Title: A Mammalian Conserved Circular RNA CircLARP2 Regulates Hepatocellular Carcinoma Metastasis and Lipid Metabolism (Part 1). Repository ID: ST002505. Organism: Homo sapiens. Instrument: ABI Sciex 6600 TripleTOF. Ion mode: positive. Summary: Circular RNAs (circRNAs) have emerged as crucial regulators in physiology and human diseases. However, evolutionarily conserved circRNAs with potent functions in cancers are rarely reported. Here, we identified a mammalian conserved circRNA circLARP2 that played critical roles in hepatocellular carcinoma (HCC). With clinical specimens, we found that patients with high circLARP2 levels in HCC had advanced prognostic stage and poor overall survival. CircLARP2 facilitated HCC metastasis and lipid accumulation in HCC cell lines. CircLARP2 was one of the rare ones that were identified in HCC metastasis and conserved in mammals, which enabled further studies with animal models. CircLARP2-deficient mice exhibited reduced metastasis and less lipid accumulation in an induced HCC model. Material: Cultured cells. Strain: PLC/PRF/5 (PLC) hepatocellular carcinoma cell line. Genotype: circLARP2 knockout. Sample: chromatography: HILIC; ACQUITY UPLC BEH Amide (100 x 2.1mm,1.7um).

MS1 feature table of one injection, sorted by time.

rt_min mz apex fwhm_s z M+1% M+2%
3.37 231.042 1.6e4 6 1 14 5
3.37 549.485 1.4e4 5 1 36 7
3.37 189.085 1.3e4 12 1 14 -
3.37 186.111 5.2e3 5 1 13 -
3.37 547.466 3.3e3 4 - - -
3.37 86.096 2.7e3 7 - - -
3.38 259.107 6.9e3 4 1 20 -
3.38 512.333 5.9e3 4 1 29 -
3.38 762.524 3.0e3 12 1 53 -
3.40 183.021 1.8e4 4 1 8 5
3.40 211.016 7.2e3 4 1 10 -
3.40 153.994 7.0e3 5 - - -
3.40 231.113 5.9e3 6 - - -
3.41 170.117 1.2e4 5 1 12 -
3.41 142.122 3.7e3 6 - - -
3.41 175.118 2.5e3 24 - - -
3.42 352.131 7.3e3 3 1 21 -
3.42 160.042 2.6e3 6 - - -
3.44 281.095 3.1e3 7 1 17 -
3.44 264.105 2.9e3 12 - - -
3.46 194.080 6.5e3 3 - - -
3.46 360.192 3.1e3 4 - - -
3.48 130.064 1.7e4 4 1 11 -
3.48 203.047 5.3e3 3 - - -
3.48 187.085 5.1e3 4 - - -
3.48 146.060 4.9e3 4 1 16 -
3.48 327.138 4.0e3 2 - - -
3.48 170.058 3.8e3 4 - - -
3.48 118.064 3.4e3 3 - - -
3.48 307.042 3.4e3 4 - - -
3.48 117.057 2.9e3 3 - - -
3.48 91.053 2.8e3 3 - - -
3.48 144.080 2.7e3 3 - - -
3.48 243.042 2.6e3 3 - - -
3.50 380.170 6.5e3 5 - - -
3.51 60.081 1.5e4 3 - - -
3.51 244.185 4.4e3 1 - - -
3.51 190.123 3.1e3 3 - - -
3.52 103.789 1.4e4 3 - - -
3.52 148.113 2.0e4 4 1 8 -
3.52 226.091 8.2e3 5 - - -
3.52 420.546 3.6e3 3 - - -
3.52 501.050 3.5e3 3 - - -
3.52 611.052 3.0e3 3 - - -
3.52 550.054 2.5e3 6 - - -
3.53 147.115 4.6e3 2 - - -
3.53 285.080 2.3e3 4 - - -
3.54 327.140 7.1e3 5 - - -
3.54 446.052 6.3e3 13 - - -
3.54 444.058 4.6e3 3 - - -
3.54 447.049 3.9e3 14 - - -
3.54 419.546 3.8e3 3 - - -
3.54 338.050 3.7e3 13 - - -
3.54 287.045 2.5e3 4 - - -
3.54 581.550 2.4e3 3 - - -
3.54 550.064 2.4e3 5 - - -
3.54 740.562 2.4e3 3 - - -
3.54 578.553 2.3e3 5 - - -
3.56 176.075 6.2e3 5 - - -
3.56 202.050 3.6e3 13 - - -
3.56 153.040 3.4e3 9 - - -
3.57 174.075 9.2e3 4 - - -
3.57 204.069 3.4e3 3 - - -
3.57 202.053 3.3e3 10 - - -
3.57 338.115 3.0e3 7 - - -
3.58 269.087 1.6e4 7 1 13 -
3.58 264.107 3.9e3 19 - - -
3.58 245.185 2.9e3 4 - - -
3.59 263.104 1.2e4 3 - - -
3.59 414.297 1.1e4 3 1 27 -
3.59 307.043 8.0e3 5 1 12 -
3.59 119.034 5.2e3 6 - - -
3.59 291.068 3.9e3 4 - - -
3.59 346.126 3.4e3 3 - - -
3.59 110.034 3.4e3 6 - - -
3.59 136.061 3.3e3 10 - - -
3.60 260.185 1.6e4 5 1 16 -
3.60 128.105 4.1e3 3 1 10 -
3.61 179.040 4.6e3 25 - - -
3.62 328.133 6.6e3 3 1 12 -
3.62 201.159 4.0e3 3 - - -
3.64 247.075 7.8e3 4 1 13 -
3.64 177.041 5.3e3 8 - - -
3.64 229.064 3.0e3 4 - - -
3.64 604.062 2.9e3 15 - - -
3.66 72.080 3.1e3 6 - - -
3.66 390.135 2.6e3 4 - - -
3.67 605.061 1.6e4 9 1 29 98
3.67 713.063 1.4e4 9 - - -
3.67 711.066 1.2e4 9 1 15 -
3.67 715.062 1.1e4 9 - - -
3.67 499.054 8.5e3 8 - - -
3.67 660.061 8.3e3 9 - - -
3.67 609.054 8.0e3 9 - - -
3.67 603.064 7.9e3 9 - - -
3.67 658.062 7.6e3 9 1 8 -
3.67 552.058 6.9e3 9 1 33 84
3.67 662.058 6.3e3 9 1 7 41
3.67 144.101 6.1e3 4 1 12 -
3.67 497.057 6.0e3 9 - - -
3.67 501.050 5.7e3 9 - - -
3.67 717.056 5.7e3 9 - - -
3.67 709.068 5.3e3 9 - - -
3.67 550.061 4.2e3 9 1 37 -
3.67 656.066 4.1e3 9 - - -
3.67 190.106 3.4e3 4 - - -
3.67 611.051 3.2e3 8 - - -
3.67 445.054 3.1e3 18 - - -
3.67 503.047 2.7e3 9 - - -
3.67 719.054 2.5e3 9 - - -
3.67 1194.085 2.3e3 8 1 38 81
3.68 120.101 9.4e3 3 - - -
3.68 251.102 7.7e3 5 1 18 -
3.68 102.090 2.8e3 3 - - -
3.70 263.104 6.3e3 4 - - -
3.70 338.046 2.5e3 11 - - -
3.70 608.053 2.5e3 4 - - -
3.71 189.134 1.7e4 3 - - -
3.71 138.073 1.5e4 3 - - -
3.71 566.261 9.7e3 4 - - -
3.71 192.068 4.9e3 4 - - -
3.71 295.164 4.2e3 5 1 19 -
3.71 146.061 3.7e3 6 - - -
3.71 174.056 3.3e3 5 - - -
3.71 444.053 3.3e3 9 - - -
3.71 418.552 3.1e3 14 - - -
3.71 340.047 2.7e3 21 - - -
3.71 556.051 2.6e3 9 - - -
3.71 448.049 2.5e3 15 1 39 -
3.71 420.550 2.5e3 7 - - -
3.71 579.562 2.3e3 7 - - -
3.72 144.065 1.0e4 4 - - -
3.72 421.241 5.4e3 4 - - -
3.72 150.058 4.1e3 4 - - -
3.72 419.552 2.7e3 13 - - -
3.73 196.062 6.1e3 3 - - -
3.73 231.170 5.4e3 4 - - -
3.73 132.102 2.9e3 7 - - -
3.73 316.125 2.8e3 4 1 30 -
3.73 276.084 2.5e3 4 - - -
3.73 166.087 2.5e3 4 - - -
3.74 123.044 1.3e4 4 - - -
3.74 147.043 8.7e3 4 - - -
3.74 249.088 6.5e3 6 1 23 -
3.74 118.065 4.4e3 4 - - -
3.74 188.037 4.1e3 4 - - -
3.74 280.098 3.9e3 4 - - -
3.74 198.061 3.8e3 4 - - -
3.74 692.445 3.1e3 7 1 36 -
3.74 248.034 3.1e3 4 - - -
3.74 107.048 2.9e3 7 - - -
3.74 162.021 2.9e3 4 - - -
3.74 207.058 2.8e3 4 - - -
3.74 95.048 2.8e3 4 - - -
3.74 126.021 2.8e3 4 - - -
3.74 102.036 2.5e3 4 - - -
3.74 232.059 2.4e3 4 - - -
3.74 445.156 2.3e3 3 - - -
3.76 203.047 1.6e4 6 1 10 -
3.76 272.070 1.0e4 4 - - -
3.76 197.128 7.3e3 4 - - -
3.76 152.056 7.0e3 6 - - -
3.76 132.100 5.4e3 6 - - -
3.76 229.063 3.8e3 4 - - -
3.76 247.073 3.4e3 7 - - -
3.76 218.086 3.1e3 5 - - -
3.76 261.125 2.9e3 5 - - -
3.76 130.049 2.7e3 4 - - -
3.76 153.047 2.6e3 4 - - -
3.76 289.118 2.5e3 6 - - -
3.76 217.155 2.4e3 2 - - -
3.76 235.022 2.4e3 5 - - -
3.77 184.072 5.7e3 6 - - -
3.77 231.078 3.7e3 9 - - -
3.77 433.207 3.7e3 4 - - -
3.77 129.101 3.6e3 6 - - -
3.77 175.118 3.4e3 18 - - -
3.77 110.070 3.4e3 13 - - -
3.77 246.074 3.2e3 4 - - -
3.77 160.041 3.1e3 4 - - -
3.77 245.059 2.9e3 6 - - -
3.77 263.070 2.3e3 6 - - -
3.78 125.070 1.1e4 4 - - -
3.78 318.147 6.5e3 5 - - -
3.78 156.077 4.0e3 8 - - -
3.78 266.087 3.5e3 7 - - -
3.78 146.116 2.5e3 5 - - -
3.78 138.048 2.5e3 6 - - -
3.79 265.103 1.2e4 6 - - -
3.79 269.087 6.7e3 5 1 15 -
3.79 220.107 6.4e3 19 1 16 -
3.79 298.095 4.3e3 17 - - -
3.79 348.152 3.9e3 4 - - -
3.79 98.975 3.3e3 4 - - -
3.79 230.057 2.9e3 6 - - -
3.79 432.759 2.4e3 7 1 26 -
3.80 268.103 1.3e4 8 - - -
3.80 282.117 1.1e4 4 - - -
3.80 301.149 7.2e3 17 - - -
3.80 283.115 6.6e3 5 - - -
